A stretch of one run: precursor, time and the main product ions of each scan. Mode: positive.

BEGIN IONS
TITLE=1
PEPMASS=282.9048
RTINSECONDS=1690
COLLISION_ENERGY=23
118.0574 240
119.8982 246
150.9577 228
150.9697 276
202.0775 999
245.2967 244
END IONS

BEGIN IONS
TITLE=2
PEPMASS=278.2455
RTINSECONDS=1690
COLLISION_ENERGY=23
53.9613 317
70.0579 259
70.9921 371
75.0716 278
78.9810 270
110.1239 271
202.0774 999
END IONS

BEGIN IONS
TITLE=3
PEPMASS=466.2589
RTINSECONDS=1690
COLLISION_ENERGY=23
50.0727 183
90.8611 170
103.8727 168
202.0779 999
314.0704 188
END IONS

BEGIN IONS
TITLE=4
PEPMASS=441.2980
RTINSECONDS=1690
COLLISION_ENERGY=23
70.8908 197
103.9177 163
125.0744 196
202.0775 999
283.9700 194
441.2970 896
END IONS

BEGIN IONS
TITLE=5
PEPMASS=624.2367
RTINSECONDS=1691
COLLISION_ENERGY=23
201.2195 184
201.9231 169
202.0778 999
219.0897 179
309.8809 188
314.0647 172
490.8118 195
591.7756 215
END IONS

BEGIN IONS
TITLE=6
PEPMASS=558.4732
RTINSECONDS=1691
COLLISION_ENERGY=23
73.9114 289
119.8573 215
124.9371 235
141.8291 232
152.8357 228
202.0776 999
204.2168 246
281.9152 222
END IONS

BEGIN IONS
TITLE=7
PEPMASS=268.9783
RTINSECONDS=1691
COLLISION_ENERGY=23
51.8999 215
54.2483 190
64.4094 206
89.1320 203
138.3607 213
192.7513 190
202.0780 999
245.6758 222
256.1024 192
END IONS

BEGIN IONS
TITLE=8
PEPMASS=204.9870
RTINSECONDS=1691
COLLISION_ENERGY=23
88.9781 175
97.9477 101
159.1851 102
202.0775 509
204.9866 999
END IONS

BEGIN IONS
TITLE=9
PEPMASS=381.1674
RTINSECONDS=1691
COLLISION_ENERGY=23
59.0766 55
123.9401 61
167.0276 55
202.0780 252
348.2915 66
381.1668 999
END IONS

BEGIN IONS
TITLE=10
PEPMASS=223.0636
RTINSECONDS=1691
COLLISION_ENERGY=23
129.9535 159
180.9269 154
185.1079 160
202.0776 821
223.0635 999
END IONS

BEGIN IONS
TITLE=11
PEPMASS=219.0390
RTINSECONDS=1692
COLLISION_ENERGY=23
93.8722 130
106.9392 126
154.0609 156
201.1269 122
202.0772 756
212.9140 118
219.0383 999
END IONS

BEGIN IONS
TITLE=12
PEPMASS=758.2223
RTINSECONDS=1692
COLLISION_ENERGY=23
202.0775 250
225.0430 135
239.0946 216
281.0508 337
299.0618 999
355.0695 423
359.0283 363
415.0357 370
429.0888 666
503.1068 559
END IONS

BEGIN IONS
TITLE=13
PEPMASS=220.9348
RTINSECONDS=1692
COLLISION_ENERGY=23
52.9381 227
63.0917 210
90.9767 981
105.9700 253
202.0777 999
END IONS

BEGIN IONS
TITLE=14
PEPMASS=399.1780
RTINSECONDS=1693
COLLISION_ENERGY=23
104.9332 20
123.1544 19
154.0086 18
202.0773 109
203.0833 25
216.1910 20
252.9417 20
378.8347 23
399.1774 999
END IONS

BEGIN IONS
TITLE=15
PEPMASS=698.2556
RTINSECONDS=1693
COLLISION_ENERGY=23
96.0708 192
182.1680 210
202.0779 999
203.0844 213
221.0839 317
239.0949 319
295.1038 424
369.1223 450
519.2302 200
530.6740 186
END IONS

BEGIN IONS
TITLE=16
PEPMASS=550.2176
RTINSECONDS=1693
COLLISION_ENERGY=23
79.8929 220
84.9530 218
98.0949 228
202.0776 999
243.7382 219
284.7471 204
334.6896 227
377.1119 217
459.1325 218
END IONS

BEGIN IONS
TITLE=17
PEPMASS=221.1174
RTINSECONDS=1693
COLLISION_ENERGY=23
54.9581 77
90.9766 349
113.8377 84
177.0301 74
186.8281 90
202.0775 274
221.1169 999
END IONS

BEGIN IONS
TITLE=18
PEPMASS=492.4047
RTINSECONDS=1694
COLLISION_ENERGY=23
69.0267 238
168.8082 230
202.0775 999
222.2749 231
241.0474 304
265.7989 242
281.1478 233
466.6839 238
END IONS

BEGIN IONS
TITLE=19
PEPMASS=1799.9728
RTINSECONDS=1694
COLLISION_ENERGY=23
202.0777 999
218.8431 198
221.8043 186
255.9582 196
372.4815 181
718.6249 176
1023.5813 186
1159.2609 184
1339.2537 195
1396.4183 198
END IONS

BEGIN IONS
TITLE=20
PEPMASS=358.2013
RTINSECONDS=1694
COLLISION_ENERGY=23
74.9129 287
83.0505 233
154.8927 236
202.0774 999
330.0593 253
END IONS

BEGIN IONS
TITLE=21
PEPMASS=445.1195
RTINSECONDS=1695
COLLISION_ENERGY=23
79.9568 212
202.0779 999
267.7786 218
314.7127 244
359.0282 493
END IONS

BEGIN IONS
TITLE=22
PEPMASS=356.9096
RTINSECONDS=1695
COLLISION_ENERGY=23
51.0446 193
72.0478 223
73.0469 287
81.0671 217
202.0773 999
312.8447 202
313.9106 191
END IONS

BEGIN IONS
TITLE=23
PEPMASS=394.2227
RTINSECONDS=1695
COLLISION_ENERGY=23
88.9781 235
135.9381 211
202.0773 999
END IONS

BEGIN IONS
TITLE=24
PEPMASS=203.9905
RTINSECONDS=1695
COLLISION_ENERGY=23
65.0965 148
88.9783 207
202.0780 817
203.9904 999
END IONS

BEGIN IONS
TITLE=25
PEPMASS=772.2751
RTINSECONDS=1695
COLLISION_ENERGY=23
101.0299 207
102.9194 173
123.8618 170
124.0705 162
202.0775 999
239.0966 262
298.8092 194
339.7259 169
369.1208 194
624.8547 198
END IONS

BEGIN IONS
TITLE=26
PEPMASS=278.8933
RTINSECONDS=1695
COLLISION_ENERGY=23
53.7448 170
62.5958 157
77.8523 174
81.3919 156
90.8498 149
92.2986 150
95.8892 187
160.7737 169
202.0775 999
216.6904 166
END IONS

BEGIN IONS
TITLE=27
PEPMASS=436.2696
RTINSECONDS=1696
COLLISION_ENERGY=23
50.9235 229
149.8823 225
157.0423 304
202.0777 999
203.0825 231
END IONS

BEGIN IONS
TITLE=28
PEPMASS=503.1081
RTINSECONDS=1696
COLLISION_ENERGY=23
128.9970 215
149.0450 348
167.0547 272
202.0778 945
281.0508 370
299.0611 999
415.0360 516
END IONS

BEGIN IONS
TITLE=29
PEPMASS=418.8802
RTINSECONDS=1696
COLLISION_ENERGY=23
103.8659 193
108.9421 186
116.1403 183
202.0780 999
216.8304 180
227.0299 212
END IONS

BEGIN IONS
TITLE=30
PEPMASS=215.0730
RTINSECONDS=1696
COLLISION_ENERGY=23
57.0743 222
115.0245 199
128.9057 174
161.1897 258
186.9233 242
202.0775 999
203.0823 181
204.9330 241
215.0729 826
END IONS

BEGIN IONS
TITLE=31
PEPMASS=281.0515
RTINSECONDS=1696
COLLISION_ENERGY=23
70.0066 199
202.0774 999
220.8323 298
226.9848 250
274.1030 283
281.0509 423
END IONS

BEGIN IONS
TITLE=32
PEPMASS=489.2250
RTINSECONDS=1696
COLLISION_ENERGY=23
68.0177 90
74.0907 102
103.8758 89
202.0772 429
400.9496 100
400.9843 183
489.2250 999
END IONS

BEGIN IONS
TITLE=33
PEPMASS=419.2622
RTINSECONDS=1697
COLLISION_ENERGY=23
56.4989 266
60.8596 255
61.8133 289
88.9781 310
107.4617 264
186.2547 266
187.3938 287
202.0780 999
310.8293 326
364.4820 250
END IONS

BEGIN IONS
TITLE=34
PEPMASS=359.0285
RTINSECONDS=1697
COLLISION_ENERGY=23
60.6371 274
62.7155 263
73.2053 249
90.7338 243
103.3029 239
110.2203 239
132.2171 296
202.0776 999
212.7371 261
224.4895 306
END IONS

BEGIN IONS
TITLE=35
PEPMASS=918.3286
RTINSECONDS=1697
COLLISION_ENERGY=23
202.0777 999
325.1125 254
476.9312 230
630.7251 203
741.1382 245
846.0383 297
END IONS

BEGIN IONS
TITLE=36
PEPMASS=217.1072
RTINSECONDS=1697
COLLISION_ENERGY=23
78.8843 187
96.9148 187
146.9924 199
155.0701 273
202.0774 999
217.1061 903
END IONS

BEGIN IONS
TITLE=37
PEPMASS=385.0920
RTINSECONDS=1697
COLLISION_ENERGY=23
109.1390 111
158.8446 115
202.0775 533
385.0915 999
END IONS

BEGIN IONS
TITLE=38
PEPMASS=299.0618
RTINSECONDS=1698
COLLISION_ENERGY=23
62.9664 217
81.9203 213
94.0748 205
127.9996 216
132.9774 250
202.0773 999
225.1268 291
232.9313 224
288.1407 214
END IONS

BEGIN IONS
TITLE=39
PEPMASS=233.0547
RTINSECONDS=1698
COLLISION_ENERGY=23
189.0323 100
202.0772 525
233.0538 999
END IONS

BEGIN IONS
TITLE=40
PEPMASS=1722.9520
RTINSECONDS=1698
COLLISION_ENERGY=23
177.2571 266
202.0780 999
232.0088 258
256.0485 237
338.1676 242
363.1957 252
429.0441 238
504.8449 249
820.1672 236
889.4144 267
END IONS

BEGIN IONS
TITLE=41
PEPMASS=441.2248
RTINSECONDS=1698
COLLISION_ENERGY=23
197.1602 47
202.0773 245
203.0825 55
227.9684 46
262.0536 56
284.8601 45
315.3264 51
379.8785 51
441.2241 999
END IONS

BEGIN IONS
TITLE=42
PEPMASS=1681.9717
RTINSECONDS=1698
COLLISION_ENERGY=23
202.0781 999
728.1860 305
842.1331 298
1431.1780 262
1662.8232 351
END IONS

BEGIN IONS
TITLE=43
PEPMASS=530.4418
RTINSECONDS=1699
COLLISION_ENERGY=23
69.8813 193
105.9563 184
115.8900 183
123.9253 173
202.0769 999
224.2314 186
296.9103 216
311.8906 189
400.6585 193
516.5407 173
END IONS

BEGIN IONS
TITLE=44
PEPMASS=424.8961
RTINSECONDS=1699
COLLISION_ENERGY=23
52.9948 290
74.9336 295
80.0593 322
98.9593 298
102.1070 277
176.8486 308
202.0774 999
281.9630 287
324.7244 269
377.3011 274
END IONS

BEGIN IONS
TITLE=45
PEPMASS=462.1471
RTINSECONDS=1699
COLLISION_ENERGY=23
50.0501 166
105.0039 205
202.0775 999
234.9538 176
296.2361 167
435.2789 191
END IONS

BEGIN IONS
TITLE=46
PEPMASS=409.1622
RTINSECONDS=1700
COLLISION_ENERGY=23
87.0682 197
119.8761 173
156.8717 176
202.0778 999
305.9915 211
336.8011 197
383.7450 200
409.1624 676
END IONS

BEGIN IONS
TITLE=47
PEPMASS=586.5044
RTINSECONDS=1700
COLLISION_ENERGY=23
77.0589 311
132.1680 283
202.0776 999
316.7436 319
436.0078 292
489.1488 317
521.4373 298
END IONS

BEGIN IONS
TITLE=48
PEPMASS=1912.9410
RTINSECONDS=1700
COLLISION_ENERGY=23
164.4097 279
202.0779 999
203.0818 386
241.6904 293
561.8535 283
628.5603 321
642.0319 305
989.4777 314
1327.3593 350
END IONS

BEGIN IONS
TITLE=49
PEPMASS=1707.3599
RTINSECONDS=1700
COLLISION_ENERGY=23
154.0590 183
162.1816 202
202.0776 999
229.9361 213
242.5749 188
346.2001 223
354.8553 183
385.3928 181
495.2454 199
597.5797 192
END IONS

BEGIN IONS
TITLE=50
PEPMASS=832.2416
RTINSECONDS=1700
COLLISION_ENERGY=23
103.9934 78
202.0779 315
221.0845 110
225.0431 87
239.0954 131
281.0524 120
299.0626 221
355.0696 999
429.0879 141
503.1050 73
END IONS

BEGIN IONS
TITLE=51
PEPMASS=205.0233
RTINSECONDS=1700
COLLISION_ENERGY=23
61.0492 99
64.9747 100
148.8772 91
159.9281 112
176.8719 89
182.2148 93
202.0774 393
203.0815 140
205.0231 999
END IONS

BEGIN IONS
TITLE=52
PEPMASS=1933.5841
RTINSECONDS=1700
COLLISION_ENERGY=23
163.1517 384
189.1260 351
202.0776 999
210.9190 362
365.8473 390
487.8155 425
1079.7635 387
1443.9493 492
1772.1660 361
1817.8022 421
END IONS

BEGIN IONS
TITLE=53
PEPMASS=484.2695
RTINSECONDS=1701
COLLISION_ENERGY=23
62.0791 175
69.0540 198
131.8861 182
150.0038 189
161.8864 207
166.8408 218
202.0778 999
425.4617 206
END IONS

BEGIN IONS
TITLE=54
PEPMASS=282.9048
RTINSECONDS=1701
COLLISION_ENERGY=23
156.9661 202
202.0775 999
END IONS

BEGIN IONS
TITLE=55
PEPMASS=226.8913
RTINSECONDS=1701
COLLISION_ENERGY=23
62.3586 172
62.7408 186
125.7381 200
141.9725 221
202.0776 999
END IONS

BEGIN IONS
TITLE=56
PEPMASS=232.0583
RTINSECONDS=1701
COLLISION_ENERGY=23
60.9749 122
61.0101 119
131.0838 141
202.0777 586
232.0583 999
END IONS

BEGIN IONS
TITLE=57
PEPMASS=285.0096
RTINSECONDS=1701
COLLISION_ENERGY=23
200.9972 238
202.0775 999
203.0819 222
END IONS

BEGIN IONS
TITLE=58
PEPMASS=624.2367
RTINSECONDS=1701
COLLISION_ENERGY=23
132.9979 225
138.0208 211
202.0776 999
221.0846 313
265.9026 190
273.1190 185
430.7415 188
END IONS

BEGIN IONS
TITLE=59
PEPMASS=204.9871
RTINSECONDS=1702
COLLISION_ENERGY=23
54.0472 121
88.9781 212
199.1915 114
202.0779 305
204.9872 999
END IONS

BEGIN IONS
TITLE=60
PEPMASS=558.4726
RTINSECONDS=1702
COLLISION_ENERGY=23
121.9952 185
202.0777 999
202.8575 227
203.0812 241
256.2721 202
322.0865 215
333.1583 260
409.1786 188
474.0887 189
518.5051 192
END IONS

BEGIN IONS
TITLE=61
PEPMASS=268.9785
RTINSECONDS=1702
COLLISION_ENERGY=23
50.0295 278
116.0906 291
202.0780 999
206.2354 282
210.0155 273
END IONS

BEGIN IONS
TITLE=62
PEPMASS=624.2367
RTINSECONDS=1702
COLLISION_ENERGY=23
115.8877 194
116.0705 185
202.0767 999
336.8797 188
502.0511 199
546.2682 198
END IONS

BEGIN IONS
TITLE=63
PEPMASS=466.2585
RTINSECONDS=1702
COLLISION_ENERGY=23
76.9006 320
111.9470 408
202.0775 999
203.0833 365
386.3577 360
445.1383 336
END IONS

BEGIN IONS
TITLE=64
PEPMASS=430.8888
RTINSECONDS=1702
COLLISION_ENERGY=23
122.1167 246
124.8900 208
202.0780 999
225.0443 239
281.8871 217
315.1375 212
338.2758 204
361.0259 764
END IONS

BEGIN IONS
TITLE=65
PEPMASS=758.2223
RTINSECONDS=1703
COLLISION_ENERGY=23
202.0780 172
221.0843 157
239.0941 198
281.0502 238
299.0616 999
355.0691 381
359.0291 435
415.0360 400
429.0884 728
503.1064 617
END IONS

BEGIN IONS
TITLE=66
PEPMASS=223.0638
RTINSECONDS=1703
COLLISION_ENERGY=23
70.0434 183
77.8702 181
119.9770 154
133.0970 184
167.1678 163
202.0774 731
223.0638 999
END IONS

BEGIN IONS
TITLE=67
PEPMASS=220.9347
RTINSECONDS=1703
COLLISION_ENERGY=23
65.0842 172
90.9767 757
148.9471 194
150.9413 174
202.0775 999
END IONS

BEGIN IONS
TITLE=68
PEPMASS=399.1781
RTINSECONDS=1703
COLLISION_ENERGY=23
136.1714 21
137.0920 26
137.9424 23
147.8565 22
159.1686 22
202.0776 119
286.2773 23
359.8287 26
399.1776 999
END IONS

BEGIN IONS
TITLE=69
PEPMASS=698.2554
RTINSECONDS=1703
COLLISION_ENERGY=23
115.9523 182
150.1642 200
202.0774 999
203.0823 212
239.0951 370
295.1037 476
347.9796 201
369.1208 333
425.6595 200
498.6768 229
END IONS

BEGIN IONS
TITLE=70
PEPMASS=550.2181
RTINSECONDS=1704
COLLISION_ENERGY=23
77.0083 200
102.1102 199
130.8322 194
202.0781 999
231.2330 212
257.9115 190
284.7160 190
END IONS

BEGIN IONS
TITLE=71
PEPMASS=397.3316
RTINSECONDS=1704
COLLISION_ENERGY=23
57.0700 268
64.9288 222
83.9749 279
84.9198 249
130.1536 231
154.8599 268
202.0775 999
203.0807 303
262.0945 234
397.3311 695
END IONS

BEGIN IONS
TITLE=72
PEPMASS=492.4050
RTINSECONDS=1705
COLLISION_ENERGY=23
98.1315 286
147.9818 246
202.0779 999
208.8871 230
247.9508 250
266.9344 258
478.9916 260
END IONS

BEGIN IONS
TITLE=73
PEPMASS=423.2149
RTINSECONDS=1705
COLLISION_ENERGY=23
53.0047 182
149.0807 175
202.0773 999
224.7519 182
274.8183 182
343.1422 156
423.2144 977
END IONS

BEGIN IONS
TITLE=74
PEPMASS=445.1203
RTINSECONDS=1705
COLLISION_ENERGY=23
102.9877 190
105.9321 186
112.0717 200
121.0935 197
143.9286 195
202.0778 999
221.9484 186
284.8923 204
315.2535 203
359.0282 408
END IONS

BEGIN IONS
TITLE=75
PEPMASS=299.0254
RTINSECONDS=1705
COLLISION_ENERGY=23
73.0913 211
122.8445 240
180.9983 202
202.0772 999
END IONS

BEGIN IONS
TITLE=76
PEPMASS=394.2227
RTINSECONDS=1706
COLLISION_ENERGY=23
102.9245 200
202.0777 999
203.0814 262
205.0038 206
END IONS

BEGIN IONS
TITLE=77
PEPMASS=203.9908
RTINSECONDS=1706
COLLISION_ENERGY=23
46.9019 109
79.9302 114
202.0776 615
203.9906 999
END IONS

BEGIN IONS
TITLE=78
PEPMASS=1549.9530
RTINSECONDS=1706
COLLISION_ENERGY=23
157.8041 235
173.3388 225
195.5361 258
202.0781 999
203.0821 228
331.8835 234
655.5892 237
868.1219 243
1019.9364 247
1458.5804 225
END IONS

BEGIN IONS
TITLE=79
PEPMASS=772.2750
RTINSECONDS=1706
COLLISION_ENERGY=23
111.9088 200
161.1226 186
202.0775 999
315.9852 222
320.0226 210
326.7036 193
334.2042 199
364.2638 245
375.1130 226
679.2507 214
END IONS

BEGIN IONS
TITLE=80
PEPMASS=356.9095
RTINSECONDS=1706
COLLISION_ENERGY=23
72.8934 273
86.9257 235
91.0574 283
184.1875 282
202.0778 999
287.0067 425
348.1509 271
END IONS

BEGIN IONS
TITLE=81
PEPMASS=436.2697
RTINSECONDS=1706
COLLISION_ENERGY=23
76.9346 191
80.8830 223
176.8747 194
202.0777 999
221.0840 190
257.9578 225
282.7002 211
313.9261 215
431.2495 227
END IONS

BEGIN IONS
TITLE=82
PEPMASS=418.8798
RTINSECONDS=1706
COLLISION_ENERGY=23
139.9944 267
202.0779 999
203.0849 303
230.1660 269
END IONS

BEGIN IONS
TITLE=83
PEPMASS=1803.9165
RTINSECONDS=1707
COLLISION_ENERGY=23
172.1761 162
196.0897 183
202.0778 999
203.0814 231
350.3120 169
390.1928 166
441.2326 168
604.4295 178
1252.8082 208
1340.3801 201
END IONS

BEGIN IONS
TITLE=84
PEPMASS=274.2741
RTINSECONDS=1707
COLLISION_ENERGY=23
60.5099 152
64.7179 154
74.7587 165
125.7786 156
149.7934 135
197.0236 126
202.0771 684
274.2737 999
END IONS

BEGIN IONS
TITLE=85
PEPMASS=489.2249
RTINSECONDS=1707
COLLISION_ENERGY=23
86.8960 97
96.9140 92
97.8597 92
121.1630 99
137.8561 96
202.0776 447
418.9946 143
427.5008 100
465.9530 105
489.2253 999
END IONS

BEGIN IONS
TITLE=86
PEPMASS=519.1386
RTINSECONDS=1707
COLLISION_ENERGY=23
173.1528 226
202.0776 999
299.0606 501
343.3723 228
449.8355 232
END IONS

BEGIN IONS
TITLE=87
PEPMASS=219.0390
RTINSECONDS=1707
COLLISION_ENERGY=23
91.9365 221
110.0199 248
110.1025 270
128.9763 213
147.9968 197
202.0777 999
215.0863 217
219.0387 850
END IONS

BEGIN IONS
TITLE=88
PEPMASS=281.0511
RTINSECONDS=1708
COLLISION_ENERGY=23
111.8633 287
202.0779 999
219.2326 246
281.0511 638
END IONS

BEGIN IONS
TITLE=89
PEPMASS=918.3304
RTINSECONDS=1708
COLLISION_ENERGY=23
202.0779 999
203.2095 261
374.7841 275
384.8171 248
393.2744 252
525.2819 281
664.6641 279
END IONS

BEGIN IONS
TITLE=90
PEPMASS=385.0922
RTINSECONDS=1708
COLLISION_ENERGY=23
51.4027 117
56.3395 148
57.5082 120
98.1464 120
111.5920 132
192.8848 128
202.0782 703
220.5909 132
385.0914 999
END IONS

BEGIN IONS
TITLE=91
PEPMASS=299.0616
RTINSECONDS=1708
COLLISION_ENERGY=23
50.9556 285
72.0884 310
181.9889 273
202.0779 999
212.2306 259
282.9985 340
299.0632 440
END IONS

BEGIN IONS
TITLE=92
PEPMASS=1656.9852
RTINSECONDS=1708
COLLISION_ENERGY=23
187.6371 321
202.0783 999
233.6640 315
362.8757 286
382.0403 278
410.4929 292
450.8365 305
535.3810 317
547.8538 324
1214.6265 317
END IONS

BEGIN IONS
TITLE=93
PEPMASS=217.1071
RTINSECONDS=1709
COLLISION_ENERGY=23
175.9208 240
188.0450 227
202.0777 768
217.1065 999
END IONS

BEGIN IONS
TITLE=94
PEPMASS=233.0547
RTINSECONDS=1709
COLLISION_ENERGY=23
88.9781 206
188.9286 149
202.0776 734
233.0546 999
END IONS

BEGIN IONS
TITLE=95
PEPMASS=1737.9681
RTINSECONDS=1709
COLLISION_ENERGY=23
158.6901 257
189.3274 245
202.0777 999
203.3362 240
327.0665 243
369.9272 280
672.8558 253
1262.2950 306
END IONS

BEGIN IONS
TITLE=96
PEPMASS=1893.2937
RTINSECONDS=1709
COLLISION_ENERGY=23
161.0332 311
202.0776 999
204.3459 294
364.7479 316
401.8824 320
1383.3318 373
END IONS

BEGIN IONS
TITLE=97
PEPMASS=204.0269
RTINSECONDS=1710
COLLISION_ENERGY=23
77.1071 114
85.1095 113
88.9782 116
103.9192 128
135.8845 110
191.1770 109
202.0776 418
204.0266 999
END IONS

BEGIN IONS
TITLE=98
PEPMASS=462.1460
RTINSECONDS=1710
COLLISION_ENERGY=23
92.9495 212
202.0777 999
257.8706 235
296.0135 230
317.8203 240
339.2905 210
363.9835 258
END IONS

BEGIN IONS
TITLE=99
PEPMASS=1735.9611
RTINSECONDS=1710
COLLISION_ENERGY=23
153.2836 391
161.0071 412
202.0777 999
299.2254 395
356.7839 418
453.8719 431
661.8257 401
1133.9542 406
1200.0698 440
1317.3420 450
END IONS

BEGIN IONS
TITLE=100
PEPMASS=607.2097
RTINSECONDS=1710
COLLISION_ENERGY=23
87.1152 257
152.8692 300
192.0786 275
202.0777 999
534.6873 277
END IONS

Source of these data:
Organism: Homo sapiens
Mass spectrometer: Thermo Orbitrap Exploris 240
Preparation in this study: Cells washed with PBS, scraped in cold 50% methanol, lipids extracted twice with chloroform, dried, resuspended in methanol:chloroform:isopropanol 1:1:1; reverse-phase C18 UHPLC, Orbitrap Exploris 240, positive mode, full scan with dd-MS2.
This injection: treatment: HCMV infection (TB40/E-GFP); time: 24 hours post infection; material: cultured fibroblast cells; strain: HFF-hTERT fibroblasts
Study: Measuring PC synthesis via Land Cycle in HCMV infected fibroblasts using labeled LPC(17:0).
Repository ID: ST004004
